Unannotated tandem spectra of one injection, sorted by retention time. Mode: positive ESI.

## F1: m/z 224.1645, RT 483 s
peak_mz | I(rel) %
--- | ---
93.0702 | 10
121.0648 | 4
150.0267 | 5
152.1068 | 5
155.9748 | 4
163.0995 | 4
164.1068 | 30
165.0545 | 13
178.1226 | 4
200.9722 | 4
206.1540 | 79
224.1646 | 100

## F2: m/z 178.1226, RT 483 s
peak_mz | I(rel) %
--- | ---
91.0542 | 12
119.0492 | 39
178.1227 | 100

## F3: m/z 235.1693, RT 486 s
peak_mz | I(rel) %
--- | ---
119.0854 | 5
133.1010 | 4
147.1169 | 3
157.1019 | 4
161.0960 | 4
175.1118 | 6
175.1485 | 3
189.1635 | 4
199.1479 | 11
217.1589 | 100
235.1692 | 60

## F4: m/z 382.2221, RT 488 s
peak_mz | I(rel) %
--- | ---
81.0702 | 8
93.0699 | 7
95.0856 | 4
105.0700 | 4
109.0648 | 4
125.0597 | 7
133.1012 | 6
139.0754 | 6
147.1171 | 7
161.1326 | 7
195.1379 | 6
217.1225 | 5
245.1168 | 5
255.1742 | 6
273.1850 | 21
283.1688 | 7
291.1952 | 20
301.1790 | 28
319.1898 | 18
329.1745 | 7
347.1854 | 100
365.1964 | 54

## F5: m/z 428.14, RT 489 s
peak_mz | I(rel) %
--- | ---
93.0103 | 100
149.0365 | 3
151.0521 | 41
185.0131 | 22
203.0236 | 6
209.0938 | 5
227.0896 | 4
228.0927 | 4
243.0548 | 8
411.1112 | 5

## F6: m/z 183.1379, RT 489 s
peak_mz | I(rel) %
--- | ---
81.0700 | 4
91.0542 | 6
93.0699 | 100
105.0699 | 8
107.0855 | 5
123.1168 | 6
125.0961 | 77
133.1011 | 57
151.1118 | 23
183.1380 | 4

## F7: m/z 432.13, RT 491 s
peak_mz | I(rel) %
--- | ---
93.0103 | 50
95.0073 | 100
151.0522 | 25
153.0491 | 38
187.0099 | 19
189.0072 | 10
205.0206 | 5
211.0913 | 5
245.0515 | 7
247.0485 | 4
415.1053 | 9

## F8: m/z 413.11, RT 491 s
peak_mz | I(rel) %
--- | ---
93.0103 | 100
95.0073 | 47
151.0522 | 21
153.0487 | 12
185.0128 | 7
187.0098 | 13
413.1081 | 5

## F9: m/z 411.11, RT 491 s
peak_mz | I(rel) %
--- | ---
93.0102 | 100
151.0521 | 25
185.0131 | 12

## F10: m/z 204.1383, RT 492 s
peak_mz | I(rel) %
--- | ---
118.0650 | 3
122.0602 | 9
130.0651 | 12
143.0731 | 4
144.0805 | 3
157.0887 | 10
172.1122 | 100
204.1382 | 21

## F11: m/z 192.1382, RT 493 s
peak_mz | I(rel) %
--- | ---
83.0858 | 3
91.0545 | 3
100.0757 | 4
109.0524 | 5
110.0603 | 4
118.0650 | 3
119.0493 | 76
122.0602 | 12
123.0681 | 3
126.0551 | 3
128.0193 | 5
133.0650 | 4
136.0758 | 15
150.0915 | 6
192.1384 | 100

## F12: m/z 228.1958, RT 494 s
peak_mz | I(rel) %
--- | ---
81.0701 | 40
83.0858 | 39
85.0648 | 5
91.0544 | 6
93.0700 | 12
95.0856 | 100
97.0648 | 8
97.1012 | 28
105.0698 | 7
107.0856 | 9
109.1013 | 66
111.0806 | 11
119.0855 | 21
121.1012 | 7
123.0807 | 5
123.1168 | 10
133.1013 | 26
135.1169 | 6
137.0959 | 9
147.1169 | 13
149.1327 | 6
151.1118 | 5
151.1488 | 11
163.9402 | 5
175.1482 | 73
193.1587 | 32
211.1698 | 9
228.1960 | 17

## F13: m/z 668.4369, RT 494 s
peak_mz | I(rel) %
--- | ---
81.0700 | 2
85.0647 | 2
88.0394 | 20
93.0696 | 3
95.0495 | 2
95.0854 | 2
105.0698 | 1
107.0857 | 3
111.0803 | 6
113.0596 | 2
119.0855 | 2
121.1011 | 9
133.1016 | 3
137.0964 | 2
147.1170 | 2
151.1122 | 2
155.1073 | 2
175.1487 | 3
211.1333 | 3
280.1901 | 3
298.2014 | 7
431.7699 | 1
447.3524 | 2
488.4076 | 2
606.4359 | 2
632.4185 | 3
650.4268 | 16
668.4379 | 100

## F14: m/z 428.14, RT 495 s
peak_mz | I(rel) %
--- | ---
90.9944 | 3
93.0103 | 100
111.0441 | 3
151.0522 | 36
185.0132 | 22
202.1160 | 3
209.0939 | 9
227.0892 | 6
228.0928 | 6
243.0551 | 8
268.1236 | 3
411.1104 | 8

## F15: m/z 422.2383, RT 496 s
peak_mz | I(rel) %
--- | ---
83.0492 | 5
101.0598 | 6
111.0441 | 35
115.0753 | 6
129.0547 | 9
143.0703 | 10
169.0861 | 8
187.0965 | 10
201.1121 | 100
245.1383 | 41
387.2028 | 19

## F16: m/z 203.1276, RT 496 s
peak_mz | I(rel) %
--- | ---
83.0494 | 12
83.0857 | 43
97.0649 | 10
101.0598 | 12
111.0442 | 100
111.0805 | 37
115.0755 | 65
129.0547 | 39
129.0910 | 3
139.0754 | 18
143.0704 | 71
143.1066 | 7
147.0655 | 7
157.0861 | 18
161.0811 | 51
171.1017 | 4
189.1122 | 33

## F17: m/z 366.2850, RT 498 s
peak_mz | I(rel) %
--- | ---
81.0700 | 22
87.0440 | 3
93.0698 | 3
97.0649 | 10
99.0805 | 44
101.0961 | 12
107.0858 | 4
115.0755 | 38
117.0912 | 21
133.1012 | 4
157.1022 | 3
157.1224 | 100
175.1329 | 10
197.1328 | 3
215.1644 | 6
271.1671 | 3
285.1836 | 4
303.1196 | 3
303.1571 | 3
303.1935 | 3
325.1768 | 13
331.1527 | 9
331.1895 | 14
349.1631 | 12
349.2586 | 24

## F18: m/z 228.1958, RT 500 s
peak_mz | I(rel) %
--- | ---
79.0544 | 5
81.0701 | 40
83.0857 | 41
85.0650 | 7
91.0541 | 5
93.0701 | 13
95.0856 | 100
97.0648 | 9
97.1012 | 26
99.0805 | 5
105.0699 | 5
107.0855 | 9
109.1012 | 66
111.0804 | 12
119.0856 | 20
121.1016 | 8
123.1168 | 9
133.1012 | 23
135.1167 | 7
137.0962 | 6
147.1168 | 15
149.1327 | 5
151.1481 | 11
163.9403 | 6
175.1482 | 71
193.1587 | 34
211.1696 | 12
228.1964 | 13

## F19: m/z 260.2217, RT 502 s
peak_mz | I(rel) %
--- | ---
88.0759 | 46
106.0863 | 100
199.1692 | 27
260.2212 | 13

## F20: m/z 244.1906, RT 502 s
peak_mz | I(rel) %
--- | ---
81.0702 | 5
83.0857 | 7
93.0699 | 6
95.0856 | 4
97.0649 | 3
107.0856 | 6
111.0805 | 4
121.1011 | 4
135.1169 | 3
149.1326 | 25
159.1169 | 6
166.1593 | 19
167.1432 | 12
177.1277 | 4
184.1699 | 6
194.1542 | 5
212.1646 | 100

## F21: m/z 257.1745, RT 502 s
peak_mz | I(rel) %
--- | ---
81.0701 | 73
83.0856 | 7
85.0647 | 25
91.0543 | 100
93.0700 | 7
95.0856 | 79
97.0649 | 6
99.0805 | 4
105.0696 | 8
107.0853 | 7
109.0650 | 5
109.1012 | 7
111.0800 | 6
119.0855 | 20
121.1011 | 16
123.0808 | 6
123.1167 | 8
133.1015 | 6
140.0684 | 10
147.1169 | 36
159.1169 | 6
165.1275 | 20
183.1380 | 7
197.1326 | 6
211.1484 | 5
213.1468 | 5
240.2325 | 48
257.1736 | 75

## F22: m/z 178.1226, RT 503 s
peak_mz | I(rel) %
--- | ---
91.0543 | 13
119.0492 | 46
178.1227 | 100

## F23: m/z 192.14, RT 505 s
peak_mz | I(rel) %
--- | ---
100.0757 | 5
119.0492 | 100
128.0193 | 13
133.0648 | 6
192.1383 | 100

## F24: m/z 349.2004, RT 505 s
peak_mz | I(rel) %
--- | ---
81.0701 | 17
95.0856 | 6
105.0698 | 7
107.0855 | 11
109.1011 | 11
119.0855 | 12
121.1011 | 16
131.0853 | 7
143.0858 | 6
147.1165 | 7
157.1013 | 6
159.1170 | 12
171.1161 | 13
173.1331 | 6
199.1114 | 6
199.1470 | 6
217.1223 | 6
225.1635 | 7
271.1678 | 7
285.1836 | 11
295.1693 | 12
313.1794 | 31
313.2149 | 10
317.1726 | 14
331.1544 | 6
331.1894 | 46
331.2273 | 15
349.1992 | 100

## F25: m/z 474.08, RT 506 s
peak_mz | I(rel) %
--- | ---
93.0102 | 100
95.0074 | 20
95.0851 | 4
136.9595 | 23
138.9576 | 32
149.0360 | 8
151.0521 | 33
153.0491 | 3
185.0131 | 13
187.0098 | 8
195.0019 | 10
196.9993 | 14
230.9597 | 12
243.0567 | 3
447.3449 | 8
457.0566 | 3

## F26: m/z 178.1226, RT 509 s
peak_mz | I(rel) %
--- | ---
88.0215 | 1
91.0543 | 13
119.0492 | 41
178.1227 | 100

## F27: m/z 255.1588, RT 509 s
peak_mz | I(rel) %
--- | ---
95.0856 | 6
109.1014 | 14
111.0806 | 3
125.0960 | 5
135.0805 | 4
137.0961 | 7
139.0755 | 11
149.1326 | 10
151.1483 | 11
153.0912 | 3
167.1432 | 8
191.1432 | 4
193.1588 | 4
195.1380 | 100
255.1585 | 9

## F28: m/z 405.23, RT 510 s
peak_mz | I(rel) %
--- | ---
79.0544 | 2
81.0702 | 3
93.0699 | 4
95.0851 | 3
105.0698 | 3
107.0857 | 3
119.0858 | 4
131.0856 | 3
157.1013 | 3
232.1705 | 3
237.1653 | 3
239.1422 | 4
314.6827 | 3
341.2102 | 3
347.2495 | 5
387.1754 | 4
387.2180 | 5
398.2072 | 3
405.2273 | 100

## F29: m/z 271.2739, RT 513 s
peak_mz | I(rel) %
--- | ---
240.2322 | 100
254.2478 | 13
271.2741 | 35

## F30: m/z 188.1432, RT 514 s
peak_mz | I(rel) %
--- | ---
95.0853 | 1
96.0889 | 1
106.0651 | 1
117.0572 | 1
118.0653 | 2
130.0651 | 1
131.0731 | 1
132.0808 | 19
144.0804 | 2
145.0888 | 3
146.0964 | 19
158.0965 | 3
159.1043 | 2
160.1121 | 2
170.0964 | 1
173.1200 | 2
188.1433 | 100

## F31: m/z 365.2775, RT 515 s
peak_mz | I(rel) %
--- | ---
126.0526 | 45
240.2322 | 33
262.2138 | 45
307.2714 | 59
365.2772 | 100

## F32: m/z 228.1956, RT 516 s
peak_mz | I(rel) %
--- | ---
79.0544 | 6
81.0701 | 27
83.0857 | 9
84.9600 | 1
91.0541 | 4
93.0700 | 8
95.0856 | 32
97.0648 | 5
97.1012 | 3
105.0699 | 5
107.0855 | 3
109.1014 | 6
111.0806 | 3
119.0855 | 11
121.1011 | 3
123.0808 | 2
133.1013 | 12
135.1170 | 7
137.1325 | 3
149.1323 | 3
159.0082 | 2
161.1326 | 20
163.9402 | 4
178.1590 | 6
179.1429 | 8
196.1697 | 25
211.1695 | 12
228.1960 | 100

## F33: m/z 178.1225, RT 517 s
peak_mz | I(rel) %
--- | ---
91.0543 | 13
119.0492 | 43
122.0601 | 6
178.1227 | 100

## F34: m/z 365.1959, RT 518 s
peak_mz | I(rel) %
--- | ---
81.0701 | 10
93.0700 | 8
95.0855 | 11
105.0700 | 6
107.0856 | 9
126.0526 | 6
131.0853 | 6
133.1008 | 8
145.1011 | 7
157.1013 | 6
159.1166 | 13
161.0963 | 12
185.1324 | 7
187.0757 | 7
187.1116 | 7
189.0908 | 7
231.1381 | 28
255.1741 | 18
262.2140 | 8
265.1584 | 7
283.1692 | 31
301.1801 | 8
307.2706 | 10
311.1636 | 7
324.2218 | 13
329.1741 | 33
347.1854 | 100
365.1927 | 22

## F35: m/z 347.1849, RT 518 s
peak_mz | I(rel) %
--- | ---
80.9481 | 6
83.0491 | 6
95.0856 | 6
105.0700 | 6
119.0857 | 6
121.1013 | 15
145.1010 | 8
157.1013 | 7
159.1170 | 31
161.1327 | 7
171.1167 | 7
183.1176 | 6
185.1324 | 6
187.1120 | 8
201.1270 | 19
205.1225 | 11
221.1541 | 9
229.1220 | 15
231.1373 | 9
245.1533 | 9
247.1325 | 14
269.1538 | 9
283.1697 | 12
287.1639 | 8
301.1781 | 8
311.1638 | 7
329.1743 | 18
347.1844 | 100

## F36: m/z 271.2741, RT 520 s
peak_mz | I(rel) %
--- | ---
95.0855 | 4
240.2323 | 100
254.2479 | 13
271.2742 | 36

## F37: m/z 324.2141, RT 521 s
peak_mz | I(rel) %
--- | ---
127.0754 | 5
262.2139 | 6
263.2173 | 50
307.1875 | 2
324.2144 | 100

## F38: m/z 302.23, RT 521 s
peak_mz | I(rel) %
--- | ---
240.2323 | 15
241.2355 | 100

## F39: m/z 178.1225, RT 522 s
peak_mz | I(rel) %
--- | ---
91.0543 | 12
119.0492 | 41
178.1227 | 100

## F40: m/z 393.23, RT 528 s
peak_mz | I(rel) %
--- | ---
81.0702 | 4
93.0700 | 4
95.0856 | 5
109.1011 | 3
147.1165 | 4
161.0966 | 4
163.1126 | 3
173.0962 | 4
175.1127 | 4
185.1328 | 3
201.0897 | 3
287.1616 | 5
319.1880 | 100
357.2054 | 3
375.2175 | 4
393.2247 | 45

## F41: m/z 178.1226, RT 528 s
peak_mz | I(rel) %
--- | ---
91.0543 | 13
119.0492 | 45
178.1228 | 100

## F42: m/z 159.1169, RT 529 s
peak_mz | I(rel) %
--- | ---
90.9767 | 9
91.0543 | 16
105.0701 | 7
117.0699 | 41
119.0856 | 12
128.9509 | 5
131.0856 | 92
159.1170 | 100

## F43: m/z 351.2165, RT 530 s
peak_mz | I(rel) %
--- | ---
81.0700 | 21
93.0699 | 20
95.0858 | 56
105.0700 | 18
107.0856 | 44
109.1011 | 18
119.0853 | 11
121.1010 | 19
123.0801 | 10
123.1168 | 19
133.1017 | 16
145.1013 | 34
147.1167 | 21
159.1167 | 49
163.1121 | 11
167.1066 | 48
173.1325 | 22
203.1066 | 11
205.1220 | 27
255.1740 | 11
273.1843 | 20
287.1674 | 10
287.1997 | 92
315.1600 | 10
315.1952 | 57
333.1703 | 14
333.2054 | 44
351.2148 | 100

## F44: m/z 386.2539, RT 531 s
peak_mz | I(rel) %
--- | ---
87.0442 | 33
121.0647 | 30
133.0858 | 3
163.0755 | 9
177.1274 | 54
207.1017 | 100
263.1638 | 18
313.1640 | 17

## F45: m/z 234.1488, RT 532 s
peak_mz | I(rel) %
--- | ---
130.0652 | 4
143.0856 | 6
144.0807 | 5
155.0730 | 4
170.0966 | 100
172.0757 | 20
187.0992 | 25
202.1227 | 40
234.1491 | 3

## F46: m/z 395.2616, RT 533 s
peak_mz | I(rel) %
--- | ---
79.0543 | 6
81.0701 | 11
91.0543 | 3
93.0701 | 10
95.0856 | 10
97.0649 | 7
105.0701 | 7
107.0856 | 7
109.0651 | 7
109.1012 | 6
119.0857 | 7
121.0649 | 8
121.1014 | 6
123.0806 | 3
131.0859 | 3
133.1014 | 10
135.1168 | 11
137.0961 | 3
145.1016 | 8
147.0805 | 4
153.1280 | 3
159.1170 | 6
161.0959 | 3
171.1166 | 5
177.1277 | 12
201.1640 | 6
219.1744 | 6
395.2623 | 100

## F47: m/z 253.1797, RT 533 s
peak_mz | I(rel) %
--- | ---
81.0701 | 5
85.0650 | 6
95.0492 | 78
95.0855 | 6
97.0647 | 4
107.0855 | 4
109.0650 | 5
109.1012 | 4
119.0855 | 6
121.1012 | 11
123.0807 | 4
127.0754 | 100
133.1013 | 5
145.1012 | 6
159.1170 | 4
161.0962 | 4
165.0901 | 4
175.1129 | 3
175.1487 | 5
177.1272 | 4
185.1328 | 7
203.1436 | 5
221.1175 | 4
221.1532 | 8
235.1690 | 3
253.1802 | 9

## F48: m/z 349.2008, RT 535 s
peak_mz | I(rel) %
--- | ---
91.0544 | 14
107.0855 | 20
109.1011 | 13
119.0857 | 13
157.1015 | 13
159.1164 | 13
175.1115 | 13
187.1121 | 13
193.0857 | 23
203.1070 | 28
211.1476 | 25
219.1020 | 42
221.1168 | 26
225.1645 | 14
229.1230 | 21
229.1590 | 13
247.0962 | 13
253.1585 | 13
257.1537 | 57
261.1486 | 14
269.1898 | 17
271.1690 | 19
275.1634 | 24
285.1841 | 32
303.1941 | 27
313.1794 | 21
331.1901 | 45
349.1996 | 100

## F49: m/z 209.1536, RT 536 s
peak_mz | I(rel) %
--- | ---
81.0701 | 35
84.9599 | 77
85.0649 | 20
85.9634 | 11
93.0700 | 16
95.0856 | 78
97.0649 | 25
102.9702 | 12
105.0701 | 30
107.0856 | 100
109.1013 | 11
121.1013 | 15
125.9864 | 13
131.0857 | 31
133.1012 | 81
135.0806 | 21
143.9968 | 14
145.0009 | 11
145.1015 | 10
147.1169 | 14
149.0962 | 10
149.1327 | 17
150.0662 | 19
151.1120 | 29
163.1483 | 18
173.1326 | 54
191.1430 | 30
209.1538 | 30

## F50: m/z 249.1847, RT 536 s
peak_mz | I(rel) %
--- | ---
81.0702 | 5
93.0701 | 3
95.0856 | 8
105.0697 | 3
107.0855 | 9
109.1012 | 5
119.0856 | 5
121.1013 | 7
133.1012 | 15
135.1168 | 4
145.1011 | 3
147.1169 | 18
149.1326 | 4
161.1327 | 14
163.1483 | 21
165.1276 | 6
171.1171 | 3
173.1324 | 3
177.1638 | 12
179.1430 | 3
189.1638 | 24
191.1428 | 3
203.1796 | 21
207.1750 | 6
213.1637 | 10
221.1903 | 16
231.1742 | 9
249.1849 | 100

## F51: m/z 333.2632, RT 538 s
peak_mz | I(rel) %
--- | ---
81.0701 | 56
83.0857 | 9
85.0649 | 13
85.1013 | 17
91.0543 | 9
93.0699 | 17
95.0857 | 50
105.0701 | 8
107.0856 | 16
109.1013 | 35
113.0961 | 28
119.0854 | 11
121.1012 | 25
123.1168 | 20
127.1120 | 21
133.1012 | 24
135.1168 | 25
139.1117 | 13
147.1168 | 13
149.1330 | 10
153.1271 | 11
159.1175 | 10
165.1276 | 11
169.1227 | 9
183.1387 | 10
187.1331 | 12
261.2210 | 16
279.2316 | 100

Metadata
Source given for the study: environmental samples
Mass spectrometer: Q Exactive
Preparation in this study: Seawater dissolved organic matter extracted by solid phase extraction on PPL cartridges; analysed by LC-MS/MS on a Q Exactive.
Study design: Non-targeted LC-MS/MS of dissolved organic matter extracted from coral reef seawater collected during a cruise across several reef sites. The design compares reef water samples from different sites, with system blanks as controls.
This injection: setting: coral reef; material: coral reef seawater dissolved organic matter; extract: PPL solid phase extraction
Data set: Coral Reef DOM - HRAMP
Tags: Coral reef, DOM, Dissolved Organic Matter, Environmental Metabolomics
